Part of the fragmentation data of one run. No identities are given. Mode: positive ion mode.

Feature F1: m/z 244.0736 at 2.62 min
mz,intensity
108.0011,327
116.9916,349
122.0192,453
123.0038,613
124.9521,233
134.0217,914
136.0367,186
142.9642,279
144.9915,787
149.0234,230
160.9784,246
177.0232,686
186.0602,297
198.0248,328
214.0589,319
226.0619,293
228.0771,202
229.0480,359
229.0858,227
242.0587,211
242.0939,522
244.0739,999

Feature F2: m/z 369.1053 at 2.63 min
mz,intensity
116.9918,84
144.9917,543
145.9953,63
149.0236,95
177.0231,999
178.0263,116

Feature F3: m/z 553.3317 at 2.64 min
mz,intensity
70.0124,61
130.0102,31
147.0396,210
163.0051,43
166.0642,83
169.0998,30
177.0231,82
183.1183,160
184.1196,30
195.0574,44
197.1012,31
211.1169,284
212.1206,42
227.0771,45
228.1205,43
244.1063,999
245.1091,151
310.1960,47
550.2221,37
551.2099,41
551.3271,88
553.3300,100

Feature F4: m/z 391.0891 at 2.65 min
mz,intensity
110.0274,164
116.9922,143
120.0396,234
136.0364,236
137.0229,116
138.0279,159
144.9920,528
149.0239,163
163.0037,291
177.0231,999
178.0264,115
195.0587,533
196.0562,120
197.0121,121
199.0069,253
211.1165,129
215.0262,307
249.0728,116
388.1672,157
389.1577,401
389.1924,291
391.0912,636

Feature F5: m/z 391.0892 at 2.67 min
mz,intensity
110.0254,186
120.0399,279
122.0184,194
135.0051,214
140.0330,220
144.9917,664
163.0068,520
164.0382,196
177.0235,704
178.0552,193
182.0870,184
195.0580,999
204.0748,226
211.1170,518
215.0265,198
249.1360,259
372.1317,207
375.1275,205
388.1617,326
389.1541,699
389.1995,368
391.0910,270

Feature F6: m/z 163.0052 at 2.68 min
mz,intensity
88.9905,477
91.0066,165
92.0006,191
106.0214,251
107.0287,999
120.0034,323
120.0396,297
121.0106,243
122.0182,185
126.9887,451
133.0125,282
133.0378,197
134.0205,721
135.0068,311
135.0258,156
136.0368,446
145.0394,245
146.0234,329
146.0474,255
147.0305,236
149.0114,482
161.0390,235

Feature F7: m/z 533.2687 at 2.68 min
mz,intensity
136.0373,128
138.0285,37
154.0872,75
163.0059,85
195.0586,999
196.0625,91
211.1177,59
240.0757,47
530.1998,52
531.2280,49

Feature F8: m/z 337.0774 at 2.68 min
mz,intensity
116.9911,54
135.0056,173
144.9920,121
163.0051,999
164.0090,91
181.0199,30

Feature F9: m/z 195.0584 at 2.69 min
mz,intensity
83.0108,53
108.9957,40
110.0277,223
122.0425,48
123.0021,130
123.0506,44
138.0283,999
139.0304,63
149.0713,190
195.0588,346

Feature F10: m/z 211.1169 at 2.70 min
mz,intensity
70.0119,767
71.9923,211
96.0327,111
98.0133,233
114.0481,667
127.0452,116
135.0542,84
136.0630,75
138.0893,680
139.0922,77
152.0344,105
153.0337,115
154.0385,695
155.1189,124
164.0411,83
166.0890,194
167.0354,244
183.1184,202
185.0418,76
193.1037,73
194.0870,108
211.1171,999

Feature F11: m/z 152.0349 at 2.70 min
mz,intensity
79.0034,243
79.9988,72
80.9845,47
88.9905,60
91.0068,45
93.9825,59
95.9978,386
104.0058,51
104.9912,77
105.0104,82
106.0206,569
107.0255,46
108.0009,64
109.0084,92
116.0059,114
117.0146,226
122.0194,98
132.0043,52
133.0133,915
134.0212,999
135.0250,58
152.0356,186

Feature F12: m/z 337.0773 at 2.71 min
mz,intensity
116.9912,55
135.0053,209
144.9915,155
163.0052,999
164.0081,87

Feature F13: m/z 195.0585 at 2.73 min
mz,intensity
83.0112,67
108.9956,44
110.0277,216
123.0019,119
138.0281,999
139.0312,50
149.0714,38
195.0585,313

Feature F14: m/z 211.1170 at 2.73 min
mz,intensity
70.0123,512
71.9932,111
86.0470,103
98.0139,528
105.0249,106
110.0171,83
114.0485,534
127.0468,76
136.0625,57
138.0896,755
139.0925,56
149.0711,52
153.0315,83
154.0387,599
155.0414,69
155.1201,108
166.0911,94
167.0373,112
183.1189,325
194.0858,63
209.1028,70
211.1172,999

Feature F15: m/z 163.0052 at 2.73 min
mz,intensity
88.9911,999
104.0049,180
106.0211,305
107.0058,199
107.0279,611
108.0328,224
116.9908,232
118.0240,324
120.0017,294
120.0383,420
122.0200,476
122.0450,181
131.0242,193
133.0129,276
133.0354,227
134.0214,873
135.0043,205
135.0527,181
146.0247,354
148.0404,176
149.0126,180
161.0732,206

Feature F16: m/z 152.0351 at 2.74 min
mz,intensity
79.0034,212
79.9988,122
91.0076,123
93.0099,126
95.9977,118
104.0045,88
106.0210,446
107.0125,91
108.0016,111
108.0382,82
109.0085,133
110.0179,140
117.0151,121
122.0189,175
126.0140,95
132.0055,70
133.0127,502
134.0215,999
135.0242,210
150.0166,72
150.0562,127
152.0349,184

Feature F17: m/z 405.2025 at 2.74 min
mz,intensity
86.0474,561
110.0282,216
120.0396,544
136.0374,948
137.0410,177
138.0226,140
163.0058,263
165.0690,235
177.0253,134
190.0585,136
195.0585,999
196.0630,192
197.0998,140
204.0742,151
211.1177,249
247.0851,617
271.0819,134
276.1122,135
358.1491,127
402.1459,126
402.1780,177
403.1753,405

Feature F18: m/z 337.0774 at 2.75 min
mz,intensity
116.9913,63
135.0055,253
144.9917,164
163.0052,999
164.0087,121
176.0403,33
204.0729,35
335.1528,31

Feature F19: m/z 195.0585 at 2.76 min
mz,intensity
83.0108,57
108.9962,43
110.0280,245
123.0017,138
138.0283,999
139.0310,60
195.0585,315

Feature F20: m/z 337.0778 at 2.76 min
mz,intensity
116.9914,71
135.0060,165
144.9925,129
163.0051,999
164.0098,83
176.0408,32
195.0581,33
204.0763,31
206.0542,31
293.1123,35
322.0916,32
335.1285,55

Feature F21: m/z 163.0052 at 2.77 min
mz,intensity
79.0043,133
88.9903,661
106.0200,461
107.0288,579
109.0071,218
116.9922,247
117.0161,143
118.0208,178
120.0397,262
121.0379,155
122.0194,251
132.0384,180
133.0134,613
133.0349,188
134.0209,999
135.0067,259
145.0388,305
146.0232,134
146.0509,245
147.0326,153
148.0392,412
161.0727,161

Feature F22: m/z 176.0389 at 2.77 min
mz,intensity
88.9902,176
107.0291,124
108.0014,156
118.0228,231
120.0389,437
130.0240,213
131.0313,155
132.0417,164
133.0134,445
134.0209,571
136.0369,115
144.0435,152
146.0228,634
147.0309,295
148.0394,391
158.0244,188
159.0578,204
160.0412,175
160.0654,249
161.0489,116
174.0587,187
176.0393,999

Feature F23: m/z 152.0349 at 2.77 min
mz,intensity
79.0038,270
80.0016,83
80.9819,62
92.0023,85
94.0188,80
95.9977,192
105.0120,109
106.0214,369
107.0181,76
108.0003,143
109.0071,83
110.0150,312
116.0070,99
117.0156,310
122.0185,181
133.0124,519
134.0216,999
135.0531,131
136.0354,102
150.0193,67
150.0536,165
152.0352,125

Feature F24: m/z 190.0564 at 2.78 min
mz,intensity
95.0015,153
108.0005,414
109.0093,94
117.0153,105
118.0261,128
119.0305,91
122.0197,164
133.0140,132
134.0216,211
135.0424,102
144.0443,286
146.0236,303
147.0312,999
148.0388,359
160.0416,142
162.0206,254
162.0571,315
172.0430,118
174.0233,109
188.0409,155
188.0777,291
190.0565,993

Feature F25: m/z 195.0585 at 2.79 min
mz,intensity
83.0109,51
108.9962,50
110.0283,238
123.0019,130
138.0282,999
139.0307,63
195.0589,315

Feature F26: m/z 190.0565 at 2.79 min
mz,intensity
91.0069,47
95.0025,341
95.9981,50
108.0008,528
109.0081,159
118.0236,69
122.0187,58
130.0267,51
133.0133,206
134.0205,78
144.0434,137
146.0233,472
147.0306,390
148.0395,193
159.0319,42
160.0406,101
162.0214,69
162.0572,104
172.0428,59
188.0396,122
188.0765,76
190.0566,999

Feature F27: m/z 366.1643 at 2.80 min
mz,intensity
120.0382,42
135.0069,58
136.0236,999
137.0257,65
144.9913,58
148.0260,541
149.0302,53
163.0053,346
172.0526,37
176.0399,35
188.0390,30
190.0567,48
195.0602,32
204.0963,544
205.0991,50
309.1187,52
350.1302,32
364.1400,83
366.1605,167

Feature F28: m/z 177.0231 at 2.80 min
mz,intensity
88.9901,199
103.0093,201
104.0048,169
105.0127,173
108.0011,182
117.0149,206
118.0219,242
120.0400,466
131.0292,153
132.0420,268
133.0135,999
134.0205,667
136.0378,145
145.0401,167
146.0235,376
147.0314,329
148.0391,492
159.0575,208
160.0408,246
160.0662,312
175.0642,197
177.0229,147

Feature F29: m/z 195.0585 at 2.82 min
mz,intensity
83.0115,63
110.0280,224
123.0021,133
138.0284,999
139.0314,64
195.0589,324

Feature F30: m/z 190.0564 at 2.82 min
mz,intensity
91.0060,90
95.0026,287
95.9991,87
108.0007,387
109.0087,134
117.0252,58
118.0238,87
130.0257,57
133.0132,256
134.0211,69
144.0446,135
146.0237,476
147.0314,312
148.0391,266
160.0412,155
161.0481,57
162.0577,151
164.0385,64
172.0443,59
188.0404,117
188.0769,98
190.0565,999

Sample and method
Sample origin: Pseudomonas fluorescens
Instrument: impact HD
Study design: Bacterial strains (Paenibacillus peoriae, Pseudomonas fluorescens and an unknown Paenibacillus) were grown on ground coffee and sampled over a time course of 0 to 7 days. Coffee without inoculum serves as a matrix control.
Sample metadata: extract: 50% methanol in water; material: ground coffee culture extract; time: day 1
Dataset: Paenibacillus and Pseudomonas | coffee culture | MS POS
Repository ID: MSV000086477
